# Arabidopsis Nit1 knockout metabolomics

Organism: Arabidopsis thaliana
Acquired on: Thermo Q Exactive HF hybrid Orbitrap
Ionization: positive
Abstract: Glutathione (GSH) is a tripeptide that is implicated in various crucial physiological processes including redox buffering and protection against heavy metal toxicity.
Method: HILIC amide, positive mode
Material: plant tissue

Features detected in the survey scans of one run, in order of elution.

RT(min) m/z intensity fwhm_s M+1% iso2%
1.26 216.1597 2.1e6 2 - -
1.26 92.0370 1.3e6 6 - -
1.26 179.1280 1.0e6 3 - -
1.27 792.5625 4.3e6 2 52 27
1.27 101.0794 2.4e6 2 - -
1.27 260.0590 1.1e6 7 - -
1.27 102.0551 1.2e6 3 - -
1.28 585.4519 1.8e6 2 43 -
1.29 132.0479 5.4e6 3 - -
1.29 103.0867 1.6e6 2 - -
1.30 173.0810 1.5e6 2 - -
1.30 139.0867 1.2e6 2 - -
1.30 785.4605 1.2e6 3 50 22
1.31 191.0817 2.4e6 2 10 -
1.31 172.0969 2.0e6 2 7 -
1.31 142.0863 1.9e6 1 18 -
1.31 236.1140 1.5e6 2 13 -
1.31 104.0707 1.1e6 2 - -
1.32 230.1754 6.2e6 2 12 -
1.32 212.1648 4.8e6 2 12 -
1.32 142.0864 4.1e6 2 8 -
1.32 143.1181 1.7e6 2 - -
1.32 92.0370 1.2e6 5 - -
1.33 421.0536 2.1e6 2 - -
1.33 174.1490 1.2e6 2 - -
1.34 400.1242 8.6e6 2 19 -
1.34 200.1283 3.4e6 2 - -
1.34 374.0641 6.6e6 1 - -
1.34 366.0768 2.5e6 2 - -
1.35 114.0551 4.7e6 2 - -
1.35 209.1386 4.0e6 2 - -
1.35 198.1491 2.8e6 2 - -
1.35 216.1597 2.4e6 1 - -
1.35 102.0551 2.2e6 5 9 -
1.35 135.0475 2.1e6 2 - -
1.35 184.1334 1.9e6 2 - -
1.35 221.1210 1.9e6 2 - -
1.35 129.1023 1.6e6 1 - -
1.35 202.1440 1.3e6 2 - -
1.36 142.1228 5.4e6 2 - -
